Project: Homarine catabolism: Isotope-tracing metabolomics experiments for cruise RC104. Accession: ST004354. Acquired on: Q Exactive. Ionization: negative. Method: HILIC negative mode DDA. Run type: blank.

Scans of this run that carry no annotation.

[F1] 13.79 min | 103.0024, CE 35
(76.9902) 245
(74.9926) 546
(59.0126) 999
(55.9698) 105
(51.0190) 121

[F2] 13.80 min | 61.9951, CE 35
(61.9952) 252
(61.9872) 999
(60.9920) 5

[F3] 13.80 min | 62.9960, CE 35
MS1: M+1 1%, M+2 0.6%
(62.9961) 999
(60.9919) 6

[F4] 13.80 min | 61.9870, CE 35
(61.9952) 239
(61.9871) 999

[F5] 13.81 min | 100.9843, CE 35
(91.1284) 83
(74.9926) 999
(60.9920) 132
(58.0287) 384
(56.9945) 172

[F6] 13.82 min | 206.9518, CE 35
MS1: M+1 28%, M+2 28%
(206.9519) 999
(148.9608) 7
(132.9833) 68
(74.9926) 10

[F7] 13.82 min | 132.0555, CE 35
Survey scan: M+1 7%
(132.0557) 775
(115.0024) 145
(105.0445) 280
(93.0001) 64
(91.0289) 999
(89.0231) 67
(87.0152) 51
(81.0446) 182
(76.8914) 47
(74.9926) 442
(71.0127) 55
(67.0289) 572
(65.0132) 114
(64.0181) 66
(63.9436) 43

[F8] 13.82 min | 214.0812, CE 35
(214.0802) 626
(158.0075) 182
(150.1187) 71
(148.1122) 610
(146.0966) 395
(142.9964) 400
(138.0385) 200
(92.0494) 280
(66.9648) 999
(65.9570) 487
(64.9690) 128
(63.9613) 56

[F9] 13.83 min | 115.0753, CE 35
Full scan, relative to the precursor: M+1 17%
(115.0752) 999
(110.0939) 53
(77.0710) 72
(74.9925) 484
(73.0395) 220
(71.0490) 152
(71.0126) 149

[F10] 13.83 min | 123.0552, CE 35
(123.0554) 999
(95.0876) 67
(95.0600) 89
(92.0580) 79
(82.0287) 367
(81.0447) 897
(65.8836) 70
(65.0133) 87
(60.9919) 94
(58.8871) 68
(58.0287) 136

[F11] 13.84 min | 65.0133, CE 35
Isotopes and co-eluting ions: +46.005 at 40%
(65.0133) 999
(64.9690) 17
(64.0054) 19
(63.9613) 6

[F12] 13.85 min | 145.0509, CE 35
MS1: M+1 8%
(145.0510) 450
(118.0400) 999
(112.8501) 73
(81.0494) 81
(77.0132) 111

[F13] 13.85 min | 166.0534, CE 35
(166.0536) 999
(150.0083) 17
(124.0505) 33
(97.0395) 21
(80.9639) 37
(79.9561) 501
(74.9926) 31

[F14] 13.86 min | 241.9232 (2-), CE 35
(414.9055) 76
(330.9356) 150
(280.6646) 80
(254.9135) 75
(251.4382) 75
(241.9227) 999
(237.9344) 95
(229.4335) 247
(228.9441) 164
(228.9331) 634
(216.4433) 175
(215.9431) 291
(202.9536) 255
(175.9746) 76
(153.4203) 76
(76.9900) 78
(75.9933) 76
(74.9926) 579

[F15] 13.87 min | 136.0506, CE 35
(136.0507) 999
(118.0394) 247
(109.0395) 283
(106.0400) 190
(96.0318) 427
(81.0446) 190
(78.9524) 192
(76.9901) 182
(63.9612) 243

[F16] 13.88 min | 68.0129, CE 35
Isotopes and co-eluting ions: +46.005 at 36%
(68.0129) 999
(65.9973) 21
(50.0024) 366

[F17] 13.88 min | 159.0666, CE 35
(159.0667) 502
(144.0435) 51
(136.9785) 47
(135.9814) 189
(132.9830) 179
(132.0558) 312
(119.0477) 83
(118.0398) 202
(106.0399) 363
(93.0528) 175
(91.0290) 92
(90.9702) 99
(78.9176) 999
(76.9902) 224
(75.9934) 53
(74.9926) 705
(65.0133) 296
(61.9871) 55

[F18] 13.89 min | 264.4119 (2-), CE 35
(308.9326) 588
(290.9223) 799
(260.4276) 294
(259.9277) 341
(251.9206) 445
(251.4225) 766
(250.9227) 571
(247.9362) 175
(238.9312) 705
(238.4324) 999
(237.9321) 731
(225.9415) 876
(225.4431) 747
(224.9422) 681
(216.9362) 410
(216.4374) 676
(215.9373) 556
(202.9472) 302

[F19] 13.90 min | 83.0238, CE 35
(83.0238) 999
(79.9042) 6
(79.0912) 5
(68.0127) 6
(66.9579) 8
(65.0134) 5
(56.0003) 6

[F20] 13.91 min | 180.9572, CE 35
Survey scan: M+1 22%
(180.9574) 36
(158.9753) 139
(140.9646) 449
(137.0235) 31
(74.9926) 999

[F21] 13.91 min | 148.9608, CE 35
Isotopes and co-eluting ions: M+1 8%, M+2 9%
(148.9610) 999
(74.9926) 554

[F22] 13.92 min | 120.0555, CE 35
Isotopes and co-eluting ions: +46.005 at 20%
(120.0556) 999
(107.1236) 14
(94.9916) 20
(80.0265) 16
(79.0289) 29
(76.8806) 13
(67.0917) 13
(65.0135) 20
(61.9872) 34
(60.8883) 14

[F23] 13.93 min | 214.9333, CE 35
(192.9510) 169
(188.9541) 100
(174.9403) 262
(159.0111) 110
(149.1155) 625
(148.9609) 917
(147.0999) 418
(144.0080) 199
(143.9997) 240
(142.9964) 162
(139.0419) 84
(138.0385) 99
(132.9833) 176
(93.0527) 180
(92.0495) 114
(74.9926) 125
(66.9648) 999
(65.9570) 516

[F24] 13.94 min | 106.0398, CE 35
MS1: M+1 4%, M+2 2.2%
(106.0399) 999
(65.0133) 148
(64.0181) 108
(59.9954) 6

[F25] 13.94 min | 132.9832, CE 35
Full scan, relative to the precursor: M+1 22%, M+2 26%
(132.9833) 999
(115.0025) 12
(106.0397) 5
(93.0002) 25
(91.0290) 7
(74.9926) 95
(71.0127) 5
(65.0133) 7

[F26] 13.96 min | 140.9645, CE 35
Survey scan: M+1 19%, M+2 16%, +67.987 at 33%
(74.9926) 999
(63.9612) 66

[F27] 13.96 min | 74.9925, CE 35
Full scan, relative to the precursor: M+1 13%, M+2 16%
(74.9926) 999

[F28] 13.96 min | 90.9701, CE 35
(90.9702) 999
(74.9896) 80
(73.0619) 6
(73.0072) 6
(67.0993) 7
(65.0134) 8
(59.9661) 9
(50.0024) 34

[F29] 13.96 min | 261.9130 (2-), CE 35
(429.8854) 146
(428.8846) 129
(271.4190) 260
(270.9186) 565
(261.9135) 881
(258.4290) 509
(257.9286) 999
(244.9391) 274
(236.4338) 243
(235.9332) 596
(231.9492) 166
(225.4424) 142
(224.9426) 184
(222.4441) 122
(217.2868) 461
(215.9375) 119
(74.9925) 352
(60.9919) 170

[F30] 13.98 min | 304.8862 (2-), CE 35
(348.9114) 124
(330.9153) 206
(322.9334) 213
(304.8860) 121
(300.9238) 115
(291.9111) 339
(291.8936) 112
(279.4178) 178
(278.9194) 475
(278.4194) 177
(270.4026) 308
(269.9182) 155
(269.9022) 999
(265.9310) 275
(265.9169) 219
(265.4291) 141
(264.9431) 226
(252.9610) 319

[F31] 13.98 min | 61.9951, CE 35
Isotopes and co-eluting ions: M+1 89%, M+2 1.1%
(61.9952) 262
(61.9872) 999

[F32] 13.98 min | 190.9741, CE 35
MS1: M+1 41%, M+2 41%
(190.9743) 999
(164.9387) 54
(150.9587) 17
(134.9808) 5
(132.9833) 21
(90.9701) 21
(74.9926) 7

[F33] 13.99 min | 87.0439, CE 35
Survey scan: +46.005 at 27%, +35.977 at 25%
(87.0439) 999
(60.0144) 45
(51.9992) 43

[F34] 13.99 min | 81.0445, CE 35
(81.0446) 999
(78.9578) 29
(65.0133) 185
(64.0180) 50
(54.9782) 10

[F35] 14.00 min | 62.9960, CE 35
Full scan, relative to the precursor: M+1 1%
(62.9962) 999
(60.9919) 6

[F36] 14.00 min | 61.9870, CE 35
(61.9952) 273
(61.9872) 999

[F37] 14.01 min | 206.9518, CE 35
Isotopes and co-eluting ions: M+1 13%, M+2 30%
(206.9519) 999
(132.9833) 66
(74.9925) 10

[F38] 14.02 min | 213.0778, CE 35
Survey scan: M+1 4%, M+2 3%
(213.0781) 999
(157.0154) 23
(156.0118) 13
(149.1156) 110
(148.1124) 14
(147.0999) 76
(146.0967) 8
(142.0042) 43
(141.0006) 35
(137.0463) 19
(136.0427) 25
(93.0527) 33
(92.0493) 34
(66.9649) 8
(65.9684) 15
(64.9690) 203
(63.9612) 102

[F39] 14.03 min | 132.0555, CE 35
(132.0557) 911
(105.0446) 312
(93.0002) 68
(91.0290) 999
(81.0446) 196
(77.0133) 46
(74.9926) 330
(67.0289) 581
(65.0133) 152
(64.0181) 63
(50.0025) 30

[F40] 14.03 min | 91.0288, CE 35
(91.0290) 999
(74.9896) 649
(59.9661) 79
(50.0025) 221

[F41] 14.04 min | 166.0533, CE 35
(166.0537) 999
(124.0506) 39
(97.0395) 21
(82.0400) 20
(80.9639) 21
(79.9562) 488
(74.9926) 31

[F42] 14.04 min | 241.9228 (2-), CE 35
(360.3253) 102
(330.9138) 119
(250.9390) 186
(241.9223) 999
(237.9492) 117
(229.4337) 314
(228.9442) 170
(228.9330) 940
(228.9053) 94
(219.9115) 264
(216.4434) 215
(215.9434) 303
(202.9542) 187
(183.2381) 91
(98.1130) 91
(75.9933) 191
(74.9925) 627
(66.5610) 108

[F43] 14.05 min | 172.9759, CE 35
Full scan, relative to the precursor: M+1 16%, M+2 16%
(172.9760) 850
(154.9586) 31
(154.9465) 100
(133.9840) 37
(132.9833) 999
(132.0555) 36
(90.9701) 145
(74.9926) 472
(65.0133) 30

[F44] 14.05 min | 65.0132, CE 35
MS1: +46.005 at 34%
(65.0133) 999
(64.9690) 12
(64.0054) 23

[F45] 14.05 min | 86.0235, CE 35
(86.0236) 999
(79.6069) 119
(77.7219) 107
(61.3555) 124
(61.1176) 112
(60.8655) 109
(51.0978) 111
(50.4535) 120

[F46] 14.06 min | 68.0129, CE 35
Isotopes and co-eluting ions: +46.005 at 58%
(68.0130) 999
(65.9973) 31
(50.0024) 402

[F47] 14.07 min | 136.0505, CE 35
(136.0508) 999
(118.0399) 387
(109.0396) 317
(106.0401) 158
(96.0317) 337
(95.0239) 225
(94.0398) 242
(88.8707) 136
(81.0447) 145
(78.9578) 120
(67.0290) 188
(65.0134) 298

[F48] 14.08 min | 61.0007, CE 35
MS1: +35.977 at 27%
(60.9919) 999

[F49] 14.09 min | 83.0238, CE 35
(83.0238) 999
(66.9581) 6
(65.9973) 6
(65.0133) 8
(56.0783) 5

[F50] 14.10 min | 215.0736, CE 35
(215.0736) 999
(192.9510) 31
(188.9539) 24
(174.9404) 55
(159.0107) 20
(149.1155) 137
(148.9609) 211
(147.0998) 93
(144.0081) 57
(143.9997) 57
(142.9963) 37
(138.0385) 31
(132.9833) 32
(93.0528) 41
(92.0494) 25
(74.9926) 35
(66.9648) 208
(65.9570) 116

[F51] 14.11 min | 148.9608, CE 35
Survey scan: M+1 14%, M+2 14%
(148.9609) 999
(74.9926) 553

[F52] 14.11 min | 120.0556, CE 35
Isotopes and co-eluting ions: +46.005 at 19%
(120.0555) 999
(105.0319) 13
(96.0866) 17
(94.9913) 16
(93.0081) 15
(79.0289) 26
(65.9972) 13
(65.0133) 27
(61.9871) 30

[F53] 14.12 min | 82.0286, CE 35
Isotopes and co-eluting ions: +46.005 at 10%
(82.0286) 999
(66.0086) 44
(65.9972) 74
(64.0180) 43

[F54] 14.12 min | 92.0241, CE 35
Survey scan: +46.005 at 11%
(92.0242) 711
(65.0133) 999
(50.0025) 73

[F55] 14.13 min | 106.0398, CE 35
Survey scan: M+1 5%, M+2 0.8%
(106.0399) 999
(79.0289) 6
(65.0133) 160
(64.0180) 113

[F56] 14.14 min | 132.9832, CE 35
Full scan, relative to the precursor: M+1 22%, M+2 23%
(132.9833) 999
(106.0398) 10
(93.0002) 26
(91.0289) 10
(74.9926) 89
(74.9897) 11
(67.0288) 5
(65.0133) 14

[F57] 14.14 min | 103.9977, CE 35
(95.6340) 247
(73.5016) 296
(72.4761) 258
(72.3975) 301
(65.4591) 226
(64.7523) 234
(63.8439) 217
(63.8365) 231
(61.6540) 225
(61.2104) 214
(60.1204) 255
(60.0079) 999
(52.6718) 227

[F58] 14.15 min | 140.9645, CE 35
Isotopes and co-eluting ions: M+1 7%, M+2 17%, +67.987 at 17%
(74.9926) 999
(63.9612) 63

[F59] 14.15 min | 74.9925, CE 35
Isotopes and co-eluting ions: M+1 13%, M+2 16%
(74.9926) 999

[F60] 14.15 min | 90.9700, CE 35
(90.9701) 999
(75.0317) 6
(74.9896) 98
(73.0166) 6
(64.0180) 11
(59.9660) 10
(58.9536) 7
(50.9415) 6
(50.0024) 51
